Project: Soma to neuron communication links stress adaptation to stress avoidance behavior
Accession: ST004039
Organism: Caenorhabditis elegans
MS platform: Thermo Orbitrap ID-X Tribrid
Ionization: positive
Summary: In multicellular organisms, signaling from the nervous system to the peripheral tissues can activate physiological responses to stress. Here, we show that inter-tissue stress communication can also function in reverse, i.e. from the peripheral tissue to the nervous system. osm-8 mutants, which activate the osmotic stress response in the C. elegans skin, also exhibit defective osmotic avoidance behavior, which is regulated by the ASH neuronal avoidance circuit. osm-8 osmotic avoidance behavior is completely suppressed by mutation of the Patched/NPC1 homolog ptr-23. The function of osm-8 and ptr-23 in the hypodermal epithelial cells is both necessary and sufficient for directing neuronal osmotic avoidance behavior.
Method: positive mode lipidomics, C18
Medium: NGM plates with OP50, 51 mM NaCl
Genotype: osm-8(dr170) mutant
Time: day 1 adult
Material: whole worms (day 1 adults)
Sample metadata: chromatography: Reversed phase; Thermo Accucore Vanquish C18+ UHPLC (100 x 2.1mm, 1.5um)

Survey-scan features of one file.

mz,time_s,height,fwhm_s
269.139,20,1.4e5,18
574.286,39,8.0e5,5
344.228,39,7.0e5,6
300.202,39,6.8e5,6
818.360,39,6.3e5,6
298.097,39,4.7e5,6
388.254,39,3.9e5,8
432.280,39,3.5e5,6
352.160,39,2.7e5,8
284.161,39,2.6e5,9
356.207,39,1.9e5,9
367.248,39,1.6e5,6
281.211,39,1.5e5,9
257.175,39,1.4e5,9
256.154,39,1.4e5,6
516.353,39,1.4e5,9
399.155,40,6.9e5,8
446.239,40,3.8e5,8
400.270,40,3.2e5,6
489.305,40,3.1e5,6
327.201,40,2.8e5,6
476.306,40,2.5e5,6
372.311,40,2.2e5,31
370.295,40,2.1e5,6
534.364,40,1.6e5,11
384.311,40,1.6e5,6
442.280,40,1.5e5,6
384.275,40,1.4e5,9
388.306,40,1.4e5,6
444.332,40,1.4e5,9
356.280,40,1.3e5,8
442.316,40,1.2e5,12
428.337,40,1.2e5,6
541.327,42,7.3e5,6
599.369,42,7.3e5,6
255.243,42,6.9e5,6
583.374,42,6.2e5,5
257.222,42,6.0e5,11
350.181,42,4.9e5,12
270.218,42,4.9e5,6
356.270,42,4.5e5,8
558.343,42,4.3e5,6
349.135,42,4.1e5,5
256.202,42,3.9e5,12
532.347,42,3.8e5,6
255.207,42,3.8e5,11
504.280,42,3.4e5,12
435.333,42,3.3e5,9
525.298,42,2.8e5,14
269.259,42,2.8e5,9
541.348,42,2.3e5,6
344.280,42,1.2e5,8
261.131,43,8.9e5,6
271.238,43,6.7e5,9
511.280,43,6.7e5,6
262.238,43,4.1e5,8
502.300,43,2.3e5,15
353.145,43,2.3e5,8
253.191,43,2.0e5,14
273.217,43,1.7e5,6
299.233,43,1.6e5,17
328.212,45,6.0e5,9
519.197,45,5.7e5,8
314.196,45,5.0e5,11
585.353,45,3.7e5,6
321.131,45,3.4e5,9
283.238,45,2.6e5,11
385.343,45,2.5e5,9
496.349,45,2.5e5,6
293.136,45,2.2e5,11
482.236,46,7.2e5,8
258.243,46,6.7e5,9
296.158,46,6.0e5,8
382.220,46,5.6e5,9
269.222,46,5.0e5,12
285.254,46,4.3e5,9
265.196,46,3.7e5,8
315.204,46,3.7e5,8
258.170,46,3.6e5,14
251.126,46,3.0e5,9
381.188,46,2.7e5,11
455.348,46,2.5e5,8
309.168,46,2.3e5,17
293.173,46,2.1e5,20
269.138,46,2.1e5,44
299.269,46,2.0e5,14
287.233,46,2.0e5,15
281.259,46,1.9e5,9
267.120,46,1.9e5,6
385.184,46,1.8e5,18
271.202,46,1.7e5,12
559.347,46,1.7e5,20
295.238,46,1.7e5,11
281.222,46,1.5e5,8
265.227,46,1.4e5,8
435.199,46,1.2e5,6
278.186,48,8.9e5,8
270.243,48,8.6e5,8
308.134,48,7.9e5,8
386.290,48,7.2e5,8
291.107,48,6.2e5,6
328.248,48,5.3e5,17
310.165,48,4.5e5,6
342.227,48,3.9e5,9
259.202,48,3.1e5,12
302.269,48,3.0e5,8
283.202,48,1.4e5,14
483.343,48,1.3e5,11
362.254,49,9.2e5,6
326.305,49,6.7e5,8
256.227,49,6.1e5,12
724.511,49,5.6e5,9
298.201,49,5.5e5,11
372.274,49,4.9e5,12
290.232,49,3.8e5,8
256.191,49,3.4e5,17
260.186,49,3.4e5,14
284.258,49,3.2e5,12
358.228,49,2.8e5,8
427.218,49,2.8e5,15
284.222,49,2.7e5,17
285.217,49,2.0e5,14
289.141,49,1.9e5,9
266.175,49,1.8e5,18
266.233,51,8.5e5,6
399.155,51,7.1e5,8
456.793,51,5.9e5,6
610.381,51,5.5e5,8
288.217,51,3.2e5,14
358.295,51,2.7e5,17
266.211,51,2.6e5,8
281.175,51,2.5e5,23
297.142,51,2.3e5,11
252.196,51,2.2e5,26
322.201,51,2.1e5,14
448.233,51,1.8e5,14
252.232,51,1.7e5,14
743.433,52,8.5e5,9
406.785,52,7.5e5,9
286.238,52,4.6e5,18
255.159,52,4.3e5,23
302.233,52,4.0e5,12
293.211,52,3.3e5,24
289.249,52,3.2e5,12
372.244,52,3.1e5,6
812.563,52,2.9e5,11
274.201,52,2.8e5,15
265.180,52,2.8e5,31
344.280,52,2.7e5,6
372.220,52,2.7e5,8
257.175,52,2.5e5,20
272.149,52,2.2e5,17
313.201,52,1.9e5,17
254.175,52,1.8e5,14
466.265,52,1.7e5,15
329.196,52,1.5e5,15
378.249,52,1.5e5,11
287.185,52,1.3e5,8
269.175,54,5.5e5,34
306.206,54,4.7e5,8
256.209,54,4.6e5,8
409.281,54,4.5e5,6
316.248,54,4.3e5,15
271.190,54,4.1e5,15
254.211,54,3.5e5,15
486.306,54,2.8e5,6
318.227,54,2.4e5,14
326.269,54,2.1e5,15
312.217,54,1.8e5,12
412.306,54,1.7e5,12
394.244,54,1.5e5,11
272.222,55,7.4e5,14
499.374,55,6.0e5,12
328.212,55,4.3e5,8
330.200,55,4.3e5,8
250.180,55,3.7e5,9
432.257,55,3.4e5,9
264.196,55,3.4e5,27
279.195,55,3.0e5,20
274.238,55,2.9e5,18
270.279,55,2.8e5,6
326.233,55,2.2e5,18
298.238,55,2.2e5,15
346.259,55,2.0e5,26
280.191,55,2.0e5,11
287.222,55,1.8e5,6
444.332,55,1.8e5,11
428.300,55,1.6e5,8
508.267,55,1.5e5,8
351.216,55,1.4e5,17
332.280,55,1.3e5,15
398.290,55,1.3e5,15
316.238,57,9.4e5,8
434.780,57,8.0e5,14
730.442,57,4.6e5,8
267.195,57,4.3e5,27
868.553,57,4.3e5,8
311.222,57,4.1e5,17
359.206,57,3.5e5,9
251.164,57,3.1e5,20
